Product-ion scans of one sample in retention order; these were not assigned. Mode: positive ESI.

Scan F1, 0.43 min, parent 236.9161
136.9402|541
138.9380|1000
236.9152|452

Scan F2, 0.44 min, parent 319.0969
112.8969|6
136.9400|94
138.9378|183
168.9484|8
207.0536|7
218.9440|53
220.9417|92
234.9175|10
236.9167|51
237.0849|11
258.9803|7
319.0976|1000

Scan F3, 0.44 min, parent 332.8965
136.9399|1000
168.9485|71
234.9178|946
332.8940|381

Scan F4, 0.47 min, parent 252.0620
57.0712|14
84.0762|15
101.0610|32
119.0486|68
126.0611|27
168.1096|10
168.1179|39
171.1171|16
178.0546|21
179.1090|43
192.0476|22
210.1590|35
210.9906|35
216.0921|35
217.1051|53
217.1214|12
235.0907|18
235.1047|92
235.1335|18
235.1541|47
235.1665|293
252.0618|1000

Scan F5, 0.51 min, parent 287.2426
72.0434|27
100.0753|248
112.1144|17
171.1473|499
203.1363|17
269.2358|61
270.1805|17
287.2441|1000

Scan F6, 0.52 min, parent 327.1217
98.9834|99
120.0819|26
152.0662|16
174.9890|78
197.0658|52
207.0988|15
211.0808|24
213.0558|31
233.1696|13
239.1031|23
245.0790|17
251.0028|38
253.0819|14
266.9875|14
292.2035|15
295.1140|33
295.1356|29
309.1207|17
309.2025|15
310.1967|28
310.2258|64
327.1235|1000

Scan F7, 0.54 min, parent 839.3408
425.1363|404
453.1674|1000
839.3444|140

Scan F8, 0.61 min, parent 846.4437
119.0852|104
135.0801|30
281.1385|70
415.2119|1000
432.2386|506
846.4454|242

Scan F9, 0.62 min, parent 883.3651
437.1942|42
453.1685|1000
468.1949|36
469.1609|247
883.3701|306

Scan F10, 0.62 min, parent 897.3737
453.1691|1000
483.1701|610
897.3751|291

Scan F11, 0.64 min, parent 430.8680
119.0876|76
129.0505|50
133.0644|916
151.0716|52
279.1109|63
279.1270|210
297.1312|1000
395.2748|38
413.1854|39
415.2091|297

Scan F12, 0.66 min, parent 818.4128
119.0844|85
281.1385|51
387.1846|283
404.2099|126
415.2105|1000
432.2369|605
818.4154|530

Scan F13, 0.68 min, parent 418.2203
107.0852|12
119.0847|362
120.0882|354
121.0916|110
122.0963|20
133.0625|28
134.0682|12
135.0788|35
136.0820|26
137.0874|28
191.1067|15
236.1520|13
249.1099|15
267.1235|20
282.1465|15
283.1462|15
284.1422|26
380.2796|11
383.1475|11
401.1531|15
401.1986|17
418.2209|1000

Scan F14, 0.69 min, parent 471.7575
102.0904|303
102.1032|911
123.1180|1000

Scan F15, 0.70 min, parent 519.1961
437.1925|1000
459.1727|50
519.1962|198

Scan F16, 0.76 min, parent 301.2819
240.2309|1000
301.2853|342

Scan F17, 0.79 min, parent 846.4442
119.0850|78
281.1382|56
415.2121|1000
432.2396|326
846.4467|203

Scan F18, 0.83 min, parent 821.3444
407.1395|124
407.1815|148
437.1897|216
453.1671|1000

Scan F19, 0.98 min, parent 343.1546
105.0336|222
163.0752|1000
165.1661|35
221.1228|32
234.0603|58
256.1656|82
261.1021|61
263.1453|60
283.2013|63
285.1666|36
287.0766|50
301.1440|107
302.1423|531
325.2304|78

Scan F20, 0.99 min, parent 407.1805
133.0624|9
175.0108|8
286.9630|7
295.0252|13
313.3216|19
351.0958|57
407.1800|1000

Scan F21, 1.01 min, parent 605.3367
59.0628|579
59.0701|316
177.1257|137
263.1673|333
264.1753|557
313.3244|1000
327.1462|279
327.1743|279
476.2481|448
514.2664|466
547.1727|801
588.3831|249

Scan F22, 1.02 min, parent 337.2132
59.0624|607
133.0658|47
159.1223|18
187.1096|41
279.0937|40
337.2149|1000

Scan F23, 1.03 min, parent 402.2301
133.0641|1000
235.1293|151
251.1266|733
367.2020|77
385.2002|360

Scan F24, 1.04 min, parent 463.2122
59.0633|131
301.1381|42
330.1142|33
381.0987|35
403.2248|12
418.9563|50
422.1827|81
430.1043|101
446.1095|77
463.2108|1000

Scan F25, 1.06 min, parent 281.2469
121.0294|34
122.0289|33
123.0330|36
149.0226|531
150.0257|813
151.0273|1000
205.0899|66
206.0850|102
207.0896|179
222.1749|35
245.2220|39
281.2462|163

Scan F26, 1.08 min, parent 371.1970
59.0624|815
157.1013|32
175.0182|43
185.1333|64
231.0809|25
259.1811|35
268.2634|169
275.2753|63
289.1299|25
289.1516|43
307.1178|64
311.1827|26
315.1304|32
315.1471|35
353.2726|48
353.3204|55
371.1985|1000

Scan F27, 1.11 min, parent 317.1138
81.0679|9
95.0858|8
123.1153|14
124.1201|8
128.1145|9
135.1298|8
155.1442|14
164.1508|11
180.1409|12
246.2310|19
254.2527|18
256.9646|40
264.2423|31
281.2567|21
282.2506|205
299.2662|12
300.2609|100
317.1146|1000

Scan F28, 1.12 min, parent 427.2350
59.0629|226
119.0860|11
185.0900|9
260.1275|11
329.1124|7
329.1296|12
367.1565|16
385.1809|55
409.2531|13
410.2823|10
427.2378|1000

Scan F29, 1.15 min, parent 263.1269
55.0560|21
67.0578|31
79.0552|37
82.9994|85
85.0317|64
95.0457|36
101.0075|151
104.9967|108
111.0475|20
119.0846|132
133.0653|108
139.0402|22
143.0210|206
143.0549|165
162.0031|36
203.0383|193
203.0719|133
203.0895|40
203.1097|93
203.1206|27
231.1657|128
263.1243|1000

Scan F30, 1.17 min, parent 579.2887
301.1406|1000
313.3217|156
579.2933|261

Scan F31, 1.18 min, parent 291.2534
59.0622|95
71.0851|42
85.0983|182
89.0575|257
121.1028|27
133.0674|271
133.0859|86
151.0974|905
191.1357|34
232.1745|151
243.2402|116
249.1587|78
274.1878|245
274.2120|205
291.2491|1000

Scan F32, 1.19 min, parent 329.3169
98.9834|93
174.9921|61
250.9979|33
268.2603|1000
312.2182|51
329.3165|596

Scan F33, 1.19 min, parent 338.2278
59.0604|1000
59.0692|264
60.0636|322
60.0823|480
88.1099|215
149.0189|140
167.0907|91
171.1378|46
195.0770|49
202.0517|100
205.0844|101
255.1292|253
257.1463|56
278.9512|59
279.1610|323
280.0933|59
285.2152|89
303.2166|230
303.2391|107
321.1906|189
321.2627|189
321.2811|95

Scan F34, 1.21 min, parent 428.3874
59.0626|296
88.1106|53
102.1276|18
133.0646|59
249.1075|36
316.1929|24
367.3380|26
392.2958|18
393.2609|81
411.1812|55
411.3023|28
428.3850|1000

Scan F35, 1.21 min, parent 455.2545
59.0620|473
177.1330|14
395.0991|15
420.3175|31
438.3419|23
455.2548|1000

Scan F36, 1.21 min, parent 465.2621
59.0614|7
69.0482|9
133.0606|5
293.1874|10
404.9765|9
405.1643|161
421.0082|7
463.7353|7
465.2561|1000

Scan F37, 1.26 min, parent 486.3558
88.1128|322
393.2952|28
397.9948|49
399.2518|77
423.9289|15
469.1843|76
486.3580|1000

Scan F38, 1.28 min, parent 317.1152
59.0625|6
69.0681|10
95.0825|11
98.9782|8
138.1353|9
146.0784|6
155.1030|8
187.1335|11
213.2402|20
246.2182|8
255.2559|8
256.9638|52
264.2365|24
270.2177|13
271.2269|20
272.8341|6
282.2527|45
299.1535|9
300.2019|17
300.2127|13
300.2589|34
317.1158|1000

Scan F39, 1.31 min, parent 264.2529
57.0718|95
71.0869|76
85.1028|67
89.0609|157
107.0706|475
141.1613|77
162.9941|34
247.2279|1000
264.2541|208

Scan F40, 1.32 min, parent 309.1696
72.0926|38
89.0571|124
89.0634|79
90.0633|72
105.0677|57
133.0653|654
134.0833|111
151.0933|410
152.0988|231
159.0781|46
159.1143|125
180.0609|40
187.1109|45
226.1605|44
231.1019|352
249.1145|253
274.2235|55
291.1675|101
291.2332|76
291.2578|113
292.2560|1000
309.1672|101

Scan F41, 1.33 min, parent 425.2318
85.0291|71
99.0419|43
123.1120|33
133.0645|446
135.0800|96
141.0896|101
151.0693|46
177.1247|138
187.1065|47
233.1118|80
239.1495|49
240.1546|49
249.1154|28
291.1599|344
365.0941|69
365.1831|103
407.2576|61
407.3174|36
408.2727|39
408.3250|27
408.3572|27
425.2260|1000

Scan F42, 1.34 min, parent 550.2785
119.0851|356
265.1232|37
272.2849|60
393.0900|89
399.1836|150
413.1621|74
477.2143|33
490.2379|72
515.3201|33
533.2569|1000
533.2892|107
550.2831|667

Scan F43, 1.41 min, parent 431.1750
59.0636|38
105.0306|28
133.0648|31
149.0341|11
153.0645|39
153.1440|22
223.0510|73
243.0281|28
271.1977|30
273.1768|7
279.1154|23
283.1562|38
298.2965|23
311.2024|32
319.0356|8
319.0520|16
335.1747|108
371.2686|9
375.1106|139
378.3152|53
414.3023|9
431.1718|1000

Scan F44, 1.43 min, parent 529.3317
59.0645|87
121.0673|15
122.0700|132
123.0688|35
220.1754|20
339.2886|25
340.2921|42
408.2756|110
409.1772|125
415.2077|9
469.2480|20
511.3496|10
512.2964|41
520.8588|73
529.3267|1000

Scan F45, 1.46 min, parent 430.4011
59.0628|216
88.1147|18
119.0883|11
268.1617|40
279.1495|16
297.2981|191
310.2280|95
311.2957|26
370.2888|38
395.2595|39
413.2366|90
413.3104|20
413.3362|50
430.4028|1000

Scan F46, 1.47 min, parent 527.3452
81.0435|7
122.0701|199
126.0374|22
219.1755|16
301.1402|19
406.2739|232
426.1560|9
527.3380|1000

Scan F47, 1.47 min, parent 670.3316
523.1721|41
525.1743|35
579.2263|126
597.2292|81
635.2897|395
653.2981|1000
670.3298|389

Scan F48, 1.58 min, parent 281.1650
122.0324|43
149.0225|603
150.0269|775
151.0278|1000
205.0836|76
206.0905|130
207.0891|231
281.1657|333

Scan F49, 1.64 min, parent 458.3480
89.0593|26
121.0642|67
133.0850|60
147.0782|27
165.0903|88
177.1111|27
209.1196|78
291.2298|68
315.1790|396
335.2559|42
398.2494|28
441.3188|816
458.3513|1000

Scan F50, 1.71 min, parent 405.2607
59.0639|215
59.0707|36
89.0660|220
127.1100|605
127.1233|158
149.0237|769
262.0870|227
305.7016|163
345.1315|260
345.2128|260
405.2634|1000

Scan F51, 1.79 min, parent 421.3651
59.0622|199
102.1363|23
143.1151|8
143.1273|12
143.1538|47
198.9542|10
207.1384|15
231.0132|40
231.0284|9
256.9981|41
257.0113|11
314.0053|45
326.0416|71
338.9699|40
338.9868|32
361.1523|29
361.1711|46
362.2099|26
386.2678|75
403.3157|46
404.3296|56
421.3669|1000

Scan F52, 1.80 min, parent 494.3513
88.1129|119
132.1359|8
283.1645|11
309.2398|12
327.1871|6
339.2859|8
351.1400|5
435.2796|22
476.2303|21
477.2783|49
477.3759|10
494.3545|1000

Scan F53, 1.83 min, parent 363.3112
57.0742|97
59.0660|37
89.0605|282
133.0847|210
149.0201|39
177.1086|43
195.1223|959
215.0222|71
242.9487|100
251.0464|1000
251.0728|76
280.1370|81
281.1756|607
296.2234|55
310.2367|113
322.0588|58
322.2032|144

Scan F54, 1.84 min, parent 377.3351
59.0616|531
59.0845|36
98.9758|62
214.9581|68
217.0522|244
256.9624|1000
256.9846|74
261.0390|262
315.1910|55
317.0304|138
341.3607|86

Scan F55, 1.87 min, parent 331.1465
91.0531|38
98.9836|31
149.0233|70
220.1243|593
223.1484|57
235.1475|1000
313.1317|149
314.1458|102

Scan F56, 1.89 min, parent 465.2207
59.0628|261
119.0844|121
129.0647|32
131.0831|68
145.0992|38
167.0551|49
197.0718|95
219.1065|56
220.1236|274
223.1489|81
225.0672|51
235.1470|1000
237.1671|305
249.1697|32
281.1082|133
299.1214|74
301.1363|31
313.1370|171
331.1448|775
465.2195|311

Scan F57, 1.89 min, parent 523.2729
59.0618|120
104.1084|9
184.0707|47
185.0802|9
436.2378|10
505.3265|17
505.3356|10
505.3589|28
523.2712|1000

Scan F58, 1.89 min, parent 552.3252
88.0808|9
88.1129|293
145.0555|11
237.1592|29
297.1252|27
476.2411|28
492.2217|56
552.3248|1000

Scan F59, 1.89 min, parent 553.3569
59.0600|35
81.0468|51
88.1116|325
89.1158|43
122.0700|715
126.0352|51
432.2947|1000
493.2603|34
495.2497|34
536.3008|70

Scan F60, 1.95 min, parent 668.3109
521.1606|31
577.2066|88
595.2244|128
608.3282|99
633.2785|91
651.2856|1000
668.3141|328

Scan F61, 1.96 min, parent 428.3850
59.0631|280
88.1064|19
88.1154|10
100.0242|14
102.1234|21
146.0291|41
165.0848|65
244.2687|42
271.1552|106
293.1749|47
294.1712|35
309.2751|127
309.2892|90
327.0839|49
393.3049|40
411.3053|62
411.3416|69
428.3828|1000

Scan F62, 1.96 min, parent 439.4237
59.0625|88
88.1124|624
119.0871|161
131.0983|58
133.0874|103
135.0778|161
145.0959|77
161.1309|186
207.0967|165
239.1464|118
240.1510|118
263.1324|142
288.2546|108
319.1925|1000
320.2004|114
379.1240|74
379.2148|384
421.2724|209
422.3302|52
422.3537|370
422.3730|157
439.4209|764

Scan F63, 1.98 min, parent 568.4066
184.0728|107
492.3411|47
510.3554|1000

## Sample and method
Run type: pooled QC
Method: positive mode QTOF lipidomics
Data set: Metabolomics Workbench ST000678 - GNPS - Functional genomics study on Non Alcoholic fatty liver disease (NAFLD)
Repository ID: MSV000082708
